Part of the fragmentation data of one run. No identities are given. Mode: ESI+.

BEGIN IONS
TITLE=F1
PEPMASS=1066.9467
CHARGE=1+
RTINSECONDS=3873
384.332 12
436.974 11
461.448 18
825.634 11
835.766 16
909.031 12
943.994 11
979.001 19
1004.348 15
1006.773 35
1011.718 15
1048.321 22
1049.178 100
1049.921 33
END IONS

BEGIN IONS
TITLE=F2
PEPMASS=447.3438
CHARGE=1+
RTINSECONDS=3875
85.087 15
99.070 14
141.075 72
148.942 6
289.048 100
307.110 31
431.224 6
END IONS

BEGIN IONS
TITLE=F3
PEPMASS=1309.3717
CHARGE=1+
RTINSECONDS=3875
341.089 7
356.170 6
430.213 23
503.175 13
977.383 6
1063.107 6
1148.050 5
1155.021 7
1258.667 15
1259.405 15
1260.470 100
1272.719 7
1274.452 12
1291.517 6
END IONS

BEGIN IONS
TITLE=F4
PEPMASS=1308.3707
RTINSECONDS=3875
341.106 6
355.072 9
415.021 7
429.224 52
503.242 17
692.958 5
943.943 5
1243.406 7
1248.470 12
1258.536 45
1259.444 100
1272.508 15
1273.423 6
1291.644 5
END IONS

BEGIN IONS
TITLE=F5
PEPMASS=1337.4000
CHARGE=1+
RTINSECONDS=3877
281.053 21
341.121 34
355.108 77
356.060 20
357.052 21
429.088 100
430.115 41
431.167 23
445.189 21
503.041 45
504.088 35
505.223 23
1261.412 83
1275.542 58
END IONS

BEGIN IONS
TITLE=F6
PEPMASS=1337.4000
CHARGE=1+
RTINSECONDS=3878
281.110 29
325.033 16
326.927 22
342.112 22
355.154 51
356.121 28
429.109 100
430.195 37
504.280 18
577.329 20
1259.749 26
1260.461 20
1274.360 72
1306.643 25
END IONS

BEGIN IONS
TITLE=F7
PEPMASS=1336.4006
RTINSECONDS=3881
281.083 27
341.020 36
355.117 62
371.223 14
429.182 100
429.961 11
503.175 49
1076.312 14
1258.792 35
1259.513 26
1272.253 9
1273.466 38
1300.165 8
1319.259 9
END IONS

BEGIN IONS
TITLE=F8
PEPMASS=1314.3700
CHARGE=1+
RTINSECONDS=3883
1265.600 100
END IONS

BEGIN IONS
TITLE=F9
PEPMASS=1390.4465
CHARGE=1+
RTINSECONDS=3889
818.954 24
937.185 60
1259.376 37
1268.803 74
1270.853 39
1314.420 80
1319.644 100
1373.094 97
END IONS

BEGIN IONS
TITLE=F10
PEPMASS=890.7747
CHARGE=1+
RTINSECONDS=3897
549.530 22
563.539 22
575.567 23
589.576 75
591.565 41
603.683 16
617.596 27
619.671 18
707.756 17
827.796 16
831.710 100
845.795 34
872.706 16
873.864 26
END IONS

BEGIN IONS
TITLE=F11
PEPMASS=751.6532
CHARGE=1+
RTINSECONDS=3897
146.981 48
184.072 79
185.075 19
186.077 19
387.279 8
515.964 6
555.436 10
580.359 12
605.550 8
611.489 6
627.586 100
647.311 6
665.642 6
706.503 27
END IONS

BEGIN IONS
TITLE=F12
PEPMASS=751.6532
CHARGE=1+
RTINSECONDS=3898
364.315 11
365.285 7
390.344 9
391.354 11
608.694 14
611.530 11
627.620 100
649.626 35
667.696 8
695.602 14
706.510 50
708.604 8
733.709 34
734.700 7
END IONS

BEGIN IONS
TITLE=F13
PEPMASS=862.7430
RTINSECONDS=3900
547.556 5
549.568 23
563.538 26
565.558 20
575.553 26
589.547 100
591.581 29
617.574 20
677.691 10
775.704 7
803.678 11
817.812 7
844.834 8
845.789 32
END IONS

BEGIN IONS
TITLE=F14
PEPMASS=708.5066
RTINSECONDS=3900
184.072 14
185.076 4
495.263 22
551.325 78
607.387 100
663.449 46
END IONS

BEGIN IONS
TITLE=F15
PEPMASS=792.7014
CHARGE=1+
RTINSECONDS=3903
100.112 100
184.072 73
185.076 14
186.077 6
651.523 4
END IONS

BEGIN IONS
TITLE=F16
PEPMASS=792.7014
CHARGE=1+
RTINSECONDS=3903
184.002 47
184.974 10
605.687 10
606.581 15
607.603 61
651.606 100
668.828 8
729.855 6
733.668 6
749.566 9
762.554 9
774.028 9
774.853 11
792.704 34
END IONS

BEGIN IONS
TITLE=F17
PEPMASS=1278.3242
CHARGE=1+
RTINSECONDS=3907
280.981 38
324.973 49
327.052 22
341.065 50
342.020 33
355.052 34
371.121 76
429.140 65
430.005 54
445.147 100
446.040 26
518.957 25
1094.871 24
1261.451 40
END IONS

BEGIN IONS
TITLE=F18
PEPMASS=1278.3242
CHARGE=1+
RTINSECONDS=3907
326.935 18
341.075 47
355.068 80
371.151 35
429.194 92
445.171 100
503.243 18
519.248 20
693.496 12
741.638 19
917.895 24
1171.842 15
1217.586 17
1218.268 23
END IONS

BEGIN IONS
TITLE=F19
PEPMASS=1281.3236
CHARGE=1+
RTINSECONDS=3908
267.035 38
281.062 33
325.057 63
340.980 51
355.206 28
356.026 36
371.262 100
372.259 23
431.399 27
432.184 34
445.074 59
445.926 41
503.275 31
504.188 35
END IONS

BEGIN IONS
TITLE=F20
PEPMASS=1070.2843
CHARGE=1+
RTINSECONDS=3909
237.007 100
281.122 9
311.087 21
341.002 8
355.079 21
371.040 11
385.068 11
429.166 15
445.132 8
459.138 10
503.099 7
607.292 10
681.245 7
755.292 7
END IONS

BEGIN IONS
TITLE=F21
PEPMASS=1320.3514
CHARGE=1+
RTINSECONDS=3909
448.677 24
818.636 34
1053.229 36
1065.843 31
1069.803 26
1220.261 20
1231.070 20
1247.745 22
1261.315 35
1286.462 25
1291.376 37
1291.984 29
1303.357 100
1304.148 28
END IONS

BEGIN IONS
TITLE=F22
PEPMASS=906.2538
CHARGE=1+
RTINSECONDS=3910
149.044 48
167.054 11
221.083 66
225.042 43
239.094 30
281.050 38
285.008 35
299.060 50
341.016 59
355.068 100
359.027 86
400.983 13
415.035 19
429.086 31
END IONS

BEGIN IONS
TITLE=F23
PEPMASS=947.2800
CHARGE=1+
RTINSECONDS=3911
309.260 31
553.423 37
572.538 33
666.958 30
824.625 58
829.954 30
862.056 40
873.921 35
888.078 62
900.138 30
912.055 98
928.869 100
929.622 98
931.115 47
END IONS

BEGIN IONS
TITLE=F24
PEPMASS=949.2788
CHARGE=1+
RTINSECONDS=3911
617.760 14
733.480 30
783.592 22
806.713 21
838.011 52
838.727 17
841.061 19
864.804 38
882.072 21
892.059 20
896.032 23
913.887 27
917.741 16
931.596 100
END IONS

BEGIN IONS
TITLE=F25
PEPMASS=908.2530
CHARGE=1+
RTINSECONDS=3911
149.044 83
221.083 85
225.042 56
239.093 43
281.050 44
285.008 46
299.060 61
341.016 58
355.068 100
356.069 46
357.066 56
359.027 90
360.027 37
361.024 46
END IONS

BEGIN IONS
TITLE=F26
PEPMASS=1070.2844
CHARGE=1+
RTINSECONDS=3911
95.858 2
149.043 3
223.062 11
225.045 2
225.059 2
237.078 100
238.078 22
239.074 11
281.053 2
714.472 2
726.815 2
871.733 2
END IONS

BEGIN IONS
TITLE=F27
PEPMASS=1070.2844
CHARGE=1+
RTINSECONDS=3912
237.053 100
238.095 37
239.029 27
281.036 8
311.200 22
312.121 7
341.060 7
355.039 19
356.139 8
357.220 11
371.189 8
429.103 9
445.234 8
1054.230 8
END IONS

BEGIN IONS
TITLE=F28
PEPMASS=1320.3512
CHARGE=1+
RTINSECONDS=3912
325.034 19
659.802 18
671.773 22
744.948 25
778.848 14
935.783 15
990.721 16
1054.404 17
1094.851 17
1158.137 16
1261.371 18
1261.994 28
1262.637 13
1302.224 100
END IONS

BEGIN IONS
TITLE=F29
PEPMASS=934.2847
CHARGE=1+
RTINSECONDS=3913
355.116 17
429.170 100
577.049 29
651.700 26
661.481 22
713.809 17
830.754 20
832.850 17
840.039 20
852.626 26
870.956 35
871.668 16
915.927 64
916.848 77
END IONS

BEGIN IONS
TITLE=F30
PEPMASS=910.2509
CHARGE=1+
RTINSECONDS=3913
149.044 92
221.083 82
223.079 42
225.041 62
285.008 41
299.060 48
341.015 40
343.014 55
355.068 74
356.068 55
357.065 99
359.028 58
360.027 57
361.024 100
END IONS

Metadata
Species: Mus musculus
Mass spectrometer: LTQ Orbitrap Velos Pro
Sample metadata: material: lung; method: lipidomics LC-MS/MS positive mode, LTQ Orbitrap Velos Pro; time: 1 days
Dataset: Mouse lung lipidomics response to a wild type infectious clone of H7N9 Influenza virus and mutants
